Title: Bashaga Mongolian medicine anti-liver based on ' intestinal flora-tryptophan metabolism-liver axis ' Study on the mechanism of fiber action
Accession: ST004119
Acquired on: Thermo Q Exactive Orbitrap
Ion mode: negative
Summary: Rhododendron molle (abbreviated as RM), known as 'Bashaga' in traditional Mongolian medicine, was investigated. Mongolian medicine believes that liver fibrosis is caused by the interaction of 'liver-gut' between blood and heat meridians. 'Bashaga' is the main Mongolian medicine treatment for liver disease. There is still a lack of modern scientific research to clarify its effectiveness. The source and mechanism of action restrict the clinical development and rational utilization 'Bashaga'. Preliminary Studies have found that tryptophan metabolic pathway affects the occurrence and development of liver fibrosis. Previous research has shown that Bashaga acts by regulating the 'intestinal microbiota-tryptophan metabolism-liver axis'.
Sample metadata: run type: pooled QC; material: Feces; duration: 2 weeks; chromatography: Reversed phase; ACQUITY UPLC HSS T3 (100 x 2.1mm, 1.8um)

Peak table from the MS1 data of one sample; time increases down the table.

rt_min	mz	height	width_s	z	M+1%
5.27	417.1953	4.0e4	13	-	-
5.27	570.3292	3.4e4	17	-	-
5.27	512.3248	3.3e4	30	-	-
5.30	164.8352	5.5e5	15	-	-
5.30	174.9552	5.4e5	181	-	-
5.30	191.8544	4.2e5	54	-	-
5.30	497.3489	4.1e5	13	1	29
5.30	393.1952	3.8e5	9	1	22
5.30	145.8611	3.4e5	45	-	-
5.30	159.8777	2.6e5	50	-	-
5.30	185.8648	2.6e5	58	-	-
5.30	279.1578	2.4e5	6	-	-
5.30	139.8716	1.9e5	84	-	-
5.30	285.2070	1.3e5	13	-	-
5.30	457.2809	1.3e5	22	-	-
5.30	727.2391	1.3e5	9	-	-
5.30	582.2135	1.1e5	15	-	-
5.30	535.2731	1.0e5	11	-	-
5.30	177.8438	9.4e4	13	-	-
5.30	541.2113	9.3e4	7	-	-
5.30	520.3357	8.9e4	15	-	-
5.30	177.0911	8.6e4	13	-	-
5.30	557.3692	7.5e4	28	-	-
5.30	356.0471	6.7e4	56	-	-
5.30	181.1590	6.4e4	15	-	-
5.30	328.0523	6.3e4	19	-	-
5.30	586.3223	5.9e4	17	-	-
5.30	170.8698	5.9e4	11	-	-
5.30	531.2972	5.0e4	13	-	-
5.30	539.3241	4.4e4	11	-	-
5.30	539.2685	3.4e4	22	-	-
5.34	313.2385	5.2e5	13	1	21
5.34	549.1036	4.1e5	13	-	-
5.34	459.1794	2.5e5	9	-	-
5.34	491.3014	2.3e5	15	1	46
5.34	897.4840	2.1e5	11	1	64
5.34	505.3540	2.0e5	11	-	-
5.34	449.2911	1.9e5	19	-	-
5.34	732.3580	1.5e5	11	-	-
5.34	523.3640	6.9e4	65	-	-
5.34	326.2058	5.4e4	24	-	-
5.34	216.8836	4.9e4	41	-	-
5.38	486.3181	4.4e5	9	1	38
5.38	553.3200	1.7e5	34	-	-
5.38	487.1738	1.2e5	11	-	-
5.38	659.3177	1.1e5	17	-	-
5.38	622.2661	7.6e4	9	-	-
5.38	112.9980	5.6e4	30	-	-
5.41	631.3267	6.0e5	9	1	31
5.41	721.4292	5.8e5	17	1	36
5.41	921.4845	4.4e5	9	1	49
5.41	212.8841	4.2e5	136	-	-
5.41	680.3281	3.6e5	9	-	-
5.41	695.2745	3.3e5	9	-	-
5.41	649.2688	3.2e5	7	-	-
5.41	497.2944	2.5e5	17	1	38
5.41	407.2109	2.0e5	11	-	-
5.41	549.2527	1.8e5	11	-	-
5.41	533.3483	1.7e5	13	-	-
5.41	781.5617	1.7e5	13	1	62
5.41	161.8747	1.3e5	91	-	-
5.41	591.3186	1.2e5	11	-	-
5.41	355.2490	1.1e5	19	-	-
5.41	655.4420	1.0e5	37	-	-
5.41	201.1489	7.3e4	7	-	-
5.41	409.2596	6.8e4	13	-	-
5.41	451.3066	6.8e4	7	-	-
5.41	556.2894	5.8e4	9	-	-
5.41	189.8527	3.5e4	17	-	-
5.45	493.3171	2.1e5	17	1	29
5.45	375.1943	1.7e5	9	-	-
5.45	491.2100	1.6e5	9	-	-
5.45	403.2490	1.5e5	17	-	-
5.45	523.3276	1.3e5	34	-	-
5.45	184.9015	7.4e4	13	-	-
5.45	651.2216	7.2e4	9	-	-
5.45	657.4575	6.9e4	22	-	-
5.45	585.3089	5.8e4	13	-	-
5.48	188.8939	3.0e5	145	-	-
5.48	731.4955	1.2e5	9	-	-
5.48	538.3526	8.9e4	6	-	-
5.48	451.2161	7.6e4	9	-	-
5.48	495.3695	6.7e4	24	-	-
5.48	553.3744	4.9e4	28	-	-
5.48	387.2754	4.9e4	11	-	-
5.48	698.9099	4.2e4	78	-	-
5.48	507.3689	4.1e4	17	-	-
5.48	537.2537	4.0e4	11	-	-
5.48	419.2798	3.9e4	17	-	-
5.52	510.3259	3.6e5	9	-	-
5.52	309.2071	2.9e5	15	1	25
5.52	519.2785	2.7e5	11	-	-
5.52	585.4007	8.6e4	28	-	-
5.52	391.2502	8.1e4	22	-	-
5.52	524.3509	5.2e4	13	-	-
5.55	221.1541	5.1e5	6	-	-
5.55	452.2653	4.6e5	6	-	-
5.55	489.3588	3.2e5	11	1	34
5.55	891.4739	2.8e5	9	1	47
5.55	474.2469	2.7e5	6	-	-
